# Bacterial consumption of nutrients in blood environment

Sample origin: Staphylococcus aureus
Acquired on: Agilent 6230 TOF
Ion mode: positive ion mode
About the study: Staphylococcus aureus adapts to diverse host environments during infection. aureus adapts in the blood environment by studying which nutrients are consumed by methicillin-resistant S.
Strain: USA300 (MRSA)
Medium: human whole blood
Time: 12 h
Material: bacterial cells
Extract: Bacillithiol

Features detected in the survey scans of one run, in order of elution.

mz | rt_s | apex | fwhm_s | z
275.052 | 714 | 8.0e3 | 8 | -
150.132 | 715 | 3.1e4 | 71 | -
365.181 | 715 | 1.0e4 | 12 | -
296.131 | 716 | 1.2e4 | 6 | -
249.125 | 716 | 1.1e4 | 10 | -
462.214 | 716 | 9.8e3 | 23 | -
205.158 | 717 | 1.5e4 | 10 | -
801.415 | 717 | 7.9e3 | 11 | -
543.231 | 718 | 4.9e4 | 10 | 1
337.188 | 718 | 4.3e4 | 10 | -
516.261 | 718 | 4.2e4 | 9 | 2
375.145 | 718 | 4.1e4 | 10 | -
535.245 | 718 | 3.5e4 | 7 | 2
619.289 | 718 | 3.5e4 | 8 | 2
711.316 | 718 | 3.3e4 | 8 | -
863.424 | 718 | 3.0e4 | 8 | 1
611.294 | 718 | 2.9e4 | 9 | 2
703.330 | 718 | 2.6e4 | 7 | 2
505.276 | 718 | 2.4e4 | 6 | 2
879.401 | 718 | 2.2e4 | 9 | 1
513.259 | 718 | 2.2e4 | 8 | 1
232.110 | 718 | 2.2e4 | 9 | -
627.273 | 718 | 1.7e4 | 9 | 2
787.370 | 718 | 1.6e4 | 8 | 2
409.194 | 718 | 1.5e4 | 15 | -
1031.508 | 718 | 1.5e4 | 8 | 1
1047.480 | 718 | 1.5e4 | 9 | 1
779.364 | 718 | 1.4e4 | 5 | -
810.232 | 718 | 1.4e4 | 12 | -
223.031 | 718 | 1.3e4 | 11 | -
595.245 | 718 | 1.3e4 | 10 | -
695.843 | 718 | 1.2e4 | 7 | -
556.283 | 718 | 1.2e4 | 14 | -
55.054 | 718 | 1.2e4 | 55 | -
763.329 | 718 | 1.1e4 | 8 | 1
559.207 | 718 | 1.1e4 | 9 | -
443.138 | 718 | 1.1e4 | 6 | -
871.410 | 718 | 1.1e4 | 5 | 2
517.260 | 718 | 1.1e4 | 8 | -
795.355 | 718 | 1.1e4 | 6 | 2
495.247 | 718 | 1.1e4 | 12 | -
532.242 | 718 | 1.0e4 | 8 | -
377.173 | 718 | 9.6e3 | 7 | -
921.440 | 718 | 9.4e3 | 31 | -
881.375 | 718 | 9.3e3 | 19 | -
417.126 | 718 | 9.0e3 | 10 | -
779.883 | 718 | 8.9e3 | 6 | -
1041.445 | 718 | 8.7e3 | 193 | -
667.343 | 718 | 8.6e3 | 4 | -
824.333 | 718 | 8.5e3 | 9 | -
231.606 | 718 | 8.3e3 | 9 | -
1085.468 | 718 | 8.3e3 | 25 | -
732.311 | 718 | 8.1e3 | 7 | -
376.154 | 718 | 8.0e3 | 5 | -
753.304 | 718 | 8.0e3 | 7 | -
53.006 | 718 | 7.9e3 | 27 | -
648.271 | 718 | 7.9e3 | 6 | -
831.320 | 718 | 7.8e3 | 9 | -
524.254 | 719 | 2.4e4 | 6 | 2
608.308 | 719 | 2.3e4 | 13 | 2
477.277 | 719 | 1.9e4 | 8 | -
56.051 | 719 | 1.9e4 | 12 | -
555.293 | 719 | 1.8e4 | 11 | -
527.759 | 719 | 1.5e4 | 9 | -
244.115 | 719 | 1.4e4 | 12 | -
353.146 | 719 | 1.4e4 | 8 | -
721.869 | 719 | 1.2e4 | 14 | -
832.206 | 719 | 1.2e4 | 13 | -
521.248 | 719 | 1.1e4 | 11 | -
487.224 | 719 | 1.0e4 | 11 | -
338.196 | 719 | 9.9e3 | 12 | -
789.364 | 719 | 8.8e3 | 18 | -
711.817 | 719 | 8.7e3 | 6 | -
700.318 | 719 | 8.6e3 | 10 | -
629.294 | 719 | 8.2e3 | 11 | -
705.297 | 719 | 8.1e3 | 8 | -
605.412 | 719 | 8.0e3 | 9 | -
563.281 | 719 | 7.9e3 | 10 | -
209.070 | 719 | 7.9e3 | 6 | -
289.117 | 720 | 8.8e3 | 12 | -
350.330 | 721 | 1.4e4 | 50 | -
198.126 | 721 | 1.1e4 | 30 | -
378.197 | 721 | 8.2e3 | 16 | -
273.166 | 721 | 7.9e3 | 9 | -
61.031 | 722 | 4.4e4 | 25 | -
192.080 | 722 | 4.3e4 | 6 | -
208.054 | 722 | 3.4e4 | 9 | -
166.115 | 722 | 1.3e4 | 7 | -
233.102 | 722 | 9.9e3 | 9 | -
193.096 | 722 | 8.1e3 | 5 | -
269.114 | 723 | 2.3e4 | 11 | -
566.317 | 723 | 2.2e4 | 10 | 1
262.176 | 723 | 2.2e4 | 9 | -
162.146 | 723 | 1.8e4 | 55 | -
443.340 | 723 | 1.5e4 | 106 | -
800.416 | 723 | 1.4e4 | 15 | -
210.121 | 723 | 1.4e4 | 13 | -
211.119 | 723 | 1.2e4 | 12 | -
222.126 | 723 | 9.0e3 | 31 | -
708.084 | 723 | 8.7e3 | 19 | -
332.569 | 724 | 2.7e4 | 14 | 2
686.102 | 724 | 1.8e4 | 9 | -
550.797 | 724 | 1.7e4 | 13 | 2
114.093 | 724 | 1.7e4 | 60 | -
196.105 | 724 | 1.3e4 | 12 | -
406.335 | 724 | 1.2e4 | 23 | -
424.291 | 724 | 1.1e4 | 54 | -
822.388 | 724 | 7.8e3 | 16 | -
143.122 | 725 | 4.6e4 | 44 | -
162.086 | 725 | 3.8e4 | 11 | -
599.426 | 725 | 2.1e4 | 9 | 1
447.147 | 725 | 1.9e4 | 25 | -
162.146 | 725 | 1.8e4 | 24 | -
266.164 | 725 | 1.7e4 | 13 | -
557.322 | 725 | 1.5e4 | 7 | 2
196.110 | 725 | 1.4e4 | 6 | -
609.795 | 725 | 8.9e3 | 6 | 2
429.319 | 725 | 8.7e3 | 8 | -
177.148 | 725 | 8.2e3 | 13 | -
497.263 | 725 | 7.7e3 | 6 | -
178.127 | 726 | 4.4e4 | 26 | -
598.805 | 726 | 4.3e4 | 8 | 2
174.091 | 726 | 3.3e4 | 5 | -
108.044 | 726 | 3.2e4 | 64 | -
422.308 | 726 | 2.2e4 | 12 | -
266.161 | 726 | 2.0e4 | 7 | -
399.312 | 726 | 2.0e4 | 78 | -
295.153 | 726 | 1.5e4 | 58 | -
827.384 | 726 | 1.3e4 | 8 | 2
250.182 | 726 | 1.3e4 | 37 | -
327.135 | 726 | 1.1e4 | 12 | -
435.206 | 726 | 9.8e3 | 73 | -
365.177 | 726 | 9.0e3 | 17 | -
309.140 | 726 | 8.9e3 | 6 | -
838.359 | 726 | 8.5e3 | 20 | -
371.266 | 726 | 8.1e3 | 14 | -
465.762 | 726 | 7.8e3 | 4 | -
179.098 | 727 | 3.3e4 | 27 | -
189.058 | 727 | 2.9e4 | 40 | -
108.081 | 727 | 2.7e4 | 83 | -
278.217 | 727 | 2.4e4 | 114 | -
415.049 | 727 | 1.9e4 | 31 | -
322.192 | 727 | 1.5e4 | 18 | -
295.211 | 727 | 1.3e4 | 83 | -
380.562 | 727 | 1.2e4 | 14 | -
293.158 | 727 | 1.2e4 | 5 | -
339.209 | 727 | 9.2e3 | 7 | -
360.329 | 727 | 8.0e3 | 76 | -
319.169 | 728 | 1.7e4 | 5 | -
391.086 | 728 | 1.3e4 | 5 | -
267.121 | 728 | 1.2e4 | 9 | -
473.110 | 728 | 1.1e4 | 17 | -
62.060 | 728 | 8.1e3 | 114 | -
109.525 | 729 | 3.8e4 | 6 | -
89.011 | 729 | 2.3e4 | 6 | -
97.519 | 729 | 1.4e4 | 4 | -
95.047 | 730 | 4.2e4 | 28 | -
182.991 | 730 | 4.0e4 | 8 | -
118.531 | 730 | 4.0e4 | 7 | -
241.038 | 730 | 3.7e4 | 7 | -
61.527 | 730 | 3.6e4 | 29 | -
76.030 | 730 | 3.3e4 | 31 | -
74.529 | 730 | 2.8e4 | 27 | -
70.534 | 730 | 2.6e4 | 35 | -
76.530 | 730 | 2.6e4 | 26 | -
114.560 | 730 | 2.5e4 | 25 | -
132.074 | 730 | 2.5e4 | 34 | -
123.569 | 730 | 2.3e4 | 25 | -
141.962 | 730 | 2.1e4 | 7 | -
217.103 | 730 | 1.9e4 | 30 | -
132.574 | 730 | 1.8e4 | 7 | -
118.031 | 730 | 1.8e4 | 6 | -
92.532 | 730 | 1.6e4 | 31 | -
104.056 | 730 | 1.5e4 | 29 | -
182.127 | 730 | 1.3e4 | 6 | -
199.012 | 730 | 1.2e4 | 5 | -
240.035 | 730 | 1.2e4 | 4 | -
181.993 | 730 | 1.1e4 | 5 | -
564.578 | 730 | 8.8e3 | 5 | 3
66.021 | 730 | 8.6e3 | 4 | -
426.220 | 730 | 8.5e3 | 15 | -
75.015 | 731 | 3.5e4 | 34 | -
151.038 | 731 | 3.4e4 | 35 | -
299.051 | 731 | 3.2e4 | 21 | -
126.066 | 731 | 3.0e4 | 37 | -
134.574 | 731 | 3.0e4 | 32 | -
128.026 | 731 | 3.0e4 | 6 | -
84.537 | 731 | 2.8e4 | 36 | -
129.025 | 731 | 2.7e4 | 54 | -
74.034 | 731 | 2.6e4 | 32 | -
112.559 | 731 | 2.4e4 | 6 | -
282.039 | 731 | 2.3e4 | 27 | -
85.035 | 731 | 2.3e4 | 29 | -
211.091 | 731 | 2.2e4 | 17 | -
176.556 | 731 | 1.9e4 | 7 | -
412.193 | 731 | 1.6e4 | 7 | 3
62.024 | 731 | 1.6e4 | 36 | -
68.021 | 731 | 1.3e4 | 26 | -
67.523 | 731 | 1.1e4 | 32 | -
199.084 | 731 | 1.0e4 | 15 | -
53.016 | 731 | 9.0e3 | 27 | -
112.020 | 732 | 3.8e4 | 11 | -
226.017 | 732 | 3.7e4 | 12 | -
192.062 | 732 | 2.2e4 | 5 | -
353.129 | 732 | 1.7e4 | 17 | -
186.988 | 732 | 1.5e4 | 9 | -
194.061 | 732 | 1.3e4 | 30 | -
329.970 | 732 | 1.2e4 | 5 | -
273.117 | 732 | 1.2e4 | 4 | -
255.099 | 732 | 1.2e4 | 27 | -
143.962 | 732 | 9.3e3 | 6 | -
284.045 | 732 | 8.3e3 | 4 | -
91.510 | 733 | 4.0e4 | 33 | -
184.617 | 733 | 1.3e4 | 5 | -
300.114 | 734 | 2.1e4 | 8 | -
185.555 | 734 | 1.5e4 | 27 | -
158.072 | 734 | 8.8e3 | 11 | -
391.080 | 735 | 1.9e4 | 10 | -
171.043 | 735 | 1.5e4 | 11 | -
301.054 | 735 | 1.2e4 | 8 | -
105.998 | 735 | 1.2e4 | 30 | -
142.116 | 735 | 1.0e4 | 19 | -
624.343 | 735 | 8.8e3 | 57 | -
218.074 | 735 | 8.2e3 | 24 | -
150.069 | 736 | 2.7e4 | 57 | -
112.556 | 736 | 2.4e4 | 11 | -
409.193 | 736 | 1.4e4 | 13 | -
311.143 | 736 | 1.1e4 | 11 | -
361.047 | 736 | 9.3e3 | 8 | -
191.550 | 736 | 8.5e3 | 19 | -
165.036 | 736 | 8.4e3 | 18 | -
156.068 | 737 | 4.2e4 | 46 | -
192.066 | 737 | 2.0e4 | 7 | -
216.090 | 737 | 1.7e4 | 5 | -
132.570 | 737 | 1.5e4 | 26 | -
182.138 | 737 | 1.3e4 | 12 | -
327.118 | 737 | 9.9e3 | 11 | -
185.597 | 737 | 8.8e3 | 30 | -
125.555 | 737 | 7.7e3 | 7 | -
167.535 | 738 | 2.5e4 | 30 | -
232.108 | 738 | 2.4e4 | 31 | -
288.122 | 738 | 1.7e4 | 15 | -
300.038 | 738 | 1.5e4 | 6 | -
151.572 | 738 | 1.3e4 | 52 | -
149.579 | 738 | 1.2e4 | 23 | -
281.001 | 738 | 1.1e4 | 18 | -
265.100 | 738 | 1.0e4 | 15 | -
226.971 | 738 | 7.8e3 | 17 | -
116.055 | 739 | 3.5e4 | 34 | -
164.038 | 739 | 3.5e4 | 32 | 2
169.069 | 739 | 3.0e4 | 13 | -
317.038 | 739 | 2.6e4 | 32 | -
233.110 | 739 | 2.4e4 | 26 | -
213.570 | 739 | 1.8e4 | 19 | -
303.032 | 739 | 1.7e4 | 23 | -
135.516 | 739 | 1.3e4 | 31 | -
302.132 | 739 | 1.2e4 | 38 | -
219.113 | 739 | 9.4e3 | 15 | -
267.185 | 739 | 8.7e3 | 6 | -
256.102 | 739 | 7.9e3 | 25 | -
172.536 | 739 | 7.7e3 | 5 | -
155.530 | 740 | 2.9e4 | 29 | -
126.508 | 740 | 1.9e4 | 30 | -
176.552 | 740 | 1.9e4 | 20 | -
168.585 | 740 | 1.8e4 | 10 | -
177.091 | 740 | 1.4e4 | 28 | -
177.049 | 740 | 1.4e4 | 20 | -
287.082 | 740 | 1.2e4 | 10 | -
222.075 | 740 | 1.2e4 | 22 | -
136.015 | 740 | 1.0e4 | 27 | -
191.547 | 740 | 1.0e4 | 25 | -
375.084 | 740 | 9.3e3 | 6 | -
266.175 | 740 | 8.9e3 | 7 | -
340.956 | 740 | 7.8e3 | 36 | -
298.015 | 741 | 4.4e4 | 30 | -
265.182 | 741 | 4.3e4 | 20 | -
205.051 | 741 | 3.3e4 | 32 | -
256.991 | 741 | 3.1e4 | 22 | -
283.104 | 741 | 2.3e4 | 18 | -
164.580 | 741 | 2.1e4 | 11 | -
147.005 | 741 | 2.1e4 | 13 | -
373.068 | 741 | 1.6e4 | 31 | -
271.105 | 741 | 1.6e4 | 11 | -
160.079 | 741 | 1.4e4 | 26 | -
356.055 | 741 | 1.2e4 | 29 | -
241.209 | 741 | 1.1e4 | 11 | -
444.987 | 741 | 9.8e3 | 29 | -
163.520 | 742 | 4.0e4 | 27 | -
246.073 | 742 | 2.7e4 | 28 | -
300.116 | 742 | 2.5e4 | 32 | -
316.029 | 742 | 2.4e4 | 34 | -
130.005 | 742 | 2.1e4 | 32 | -
114.059 | 742 | 2.0e4 | 19 | -
179.541 | 742 | 2.0e4 | 34 | -
285.113 | 742 | 1.2e4 | 51 | -
149.576 | 742 | 1.2e4 | 42 | -
135.069 | 742 | 1.2e4 | 29 | -
208.563 | 742 | 1.1e4 | 30 | -
196.555 | 742 | 1.1e4 | 31 | -
143.508 | 742 | 1.1e4 | 21 | -
265.034 | 742 | 9.1e3 | 21 | -
54.992 | 742 | 9.1e3 | 29 | -
258.069 | 743 | 4.2e4 | 36 | -
263.091 | 743 | 3.2e4 | 18 | -
278.034 | 743 | 1.6e4 | 49 | -
296.978 | 743 | 1.5e4 | 21 | -
249.013 | 743 | 1.5e4 | 26 | -
163.585 | 743 | 1.4e4 | 7 | -
322.193 | 743 | 1.4e4 | 30 | -
211.040 | 743 | 1.3e4 | 13 | -
391.074 | 743 | 1.3e4 | 7 | -
286.542 | 743 | 1.3e4 | 27 | -
133.560 | 743 | 8.4e3 | 27 | -
203.060 | 744 | 4.5e4 | 34 | -
217.046 | 744 | 4.0e4 | 36 | -
289.102 | 744 | 3.6e4 | 37 | -
204.546 | 744 | 3.0e4 | 29 | -
134.497 | 744 | 2.8e4 | 28 | -
389.048 | 744 | 2.6e4 | 33 | -
272.087 | 744 | 2.1e4 | 38 | -
193.558 | 744 | 1.7e4 | 31 | -
62.491 | 744 | 1.6e4 | 53 | -
114.016 | 744 | 1.6e4 | 24 | -
266.031 | 744 | 1.3e4 | 32 | -
190.988 | 744 | 1.2e4 | 7 | -
194.987 | 744 | 1.1e4 | 6 | -
266.084 | 744 | 1.0e4 | 32 | -
269.527 | 744 | 1.0e4 | 25 | -
337.970 | 744 | 9.7e3 | 8 | -
319.152 | 744 | 8.7e3 | 13 | -
343.016 | 744 | 8.3e3 | 16 | -
115.044 | 745 | 3.9e4 | 55 | -
175.525 | 745 | 3.1e4 | 29 | -
214.922 | 745 | 3.0e4 | 30 | -
144.065 | 745 | 2.8e4 | 31 | -
147.002 | 745 | 2.3e4 | 20 | -
56.977 | 745 | 2.2e4 | 50 | -
372.035 | 745 | 2.2e4 | 32 | -
257.522 | 745 | 1.6e4 | 27 | -
213.567 | 745 | 1.6e4 | 18 | -
113.983 | 745 | 1.5e4 | 29 | -
196.039 | 745 | 1.5e4 | 24 | -
277.103 | 745 | 1.4e4 | 29 | -
93.506 | 745 | 1.1e4 | 19 | -
121.556 | 745 | 1.1e4 | 46 | -
150.519 | 745 | 8.8e3 | 31 | -
221.562 | 746 | 4.2e4 | 29 | -
159.015 | 746 | 2.0e4 | 19 | -
192.063 | 746 | 1.7e4 | 9 | -
271.102 | 746 | 1.7e4 | 42 | -
195.063 | 746 | 1.2e4 | 11 | -
142.069 | 746 | 1.1e4 | 21 | -
319.020 | 746 | 1.0e4 | 31 | -
295.051 | 746 | 9.9e3 | 19 | -
460.967 | 746 | 9.1e3 | 31 | -
228.505 | 746 | 9.0e3 | 11 | -
293.158 | 746 | 8.3e3 | 8 | -
375.079 | 746 | 8.1e3 | 8 | -
109.537 | 746 | 8.0e3 | 16 | -
151.072 | 747 | 3.9e4 | 42 | -
317.132 | 747 | 3.2e4 | 47 | 1
159.018 | 747 | 2.0e4 | 21 | -
288.116 | 747 | 1.6e4 | 24 | -
237.011 | 747 | 1.6e4 | 43 | -
155.010 | 747 | 1.5e4 | 15 | -
255.952 | 747 | 1.0e4 | 27 | -
92.993 | 747 | 9.4e3 | 51 | -
128.952 | 747 | 8.5e3 | 32 | -
112.020 | 748 | 2.1e4 | 5 | -
163.590 | 748 | 1.8e4 | 13 | -
300.033 | 748 | 1.2e4 | 18 | -
219.060 | 748 | 1.0e4 | 55 | -
270.110 | 748 | 8.4e3 | 7 | -
388.001 | 748 | 8.2e3 | 21 | -
77.512 | 748 | 7.7e3 | 33 | -
168.588 | 749 | 1.7e4 | 13 | -
200.038 | 749 | 1.6e4 | 10 | -
113.040 | 749 | 1.3e4 | 10 | -
361.063 | 749 | 8.8e3 | 9 | -
141.961 | 749 | 8.5e3 | 20 | -
137.069 | 750 | 2.6e4 | 45 | -
112.552 | 750 | 1.9e4 | 9 | -
329.975 | 750 | 1.0e4 | 10 | -
360.034 | 750 | 1.0e4 | 31 | -
318.026 | 750 | 8.5e3 | 7 | -
68.997 | 751 | 1.2e4 | 32 | -
365.183 | 751 | 9.4e3 | 13 | -
211.038 | 752 | 1.3e4 | 8 | -
276.095 | 752 | 1.0e4 | 25 | -
194.990 | 752 | 8.5e3 | 5 | -
149.075 | 753 | 3.4e4 | 33 | -
176.546 | 753 | 1.5e4 | 12 | -
350.329 | 753 | 1.0e4 | 40 | -
171.044 | 754 | 1.6e4 | 9 | -
198.126 | 754 | 1.6e4 | 18 | -
175.146 | 754 | 1.1e4 | 10 | -
256.987 | 755 | 2.0e4 | 11 | -
241.206 | 755 | 1.2e4 | 10 | -
162.146 | 755 | 1.0e4 | 8 | -
305.134 | 756 | 7.7e3 | 7 | -
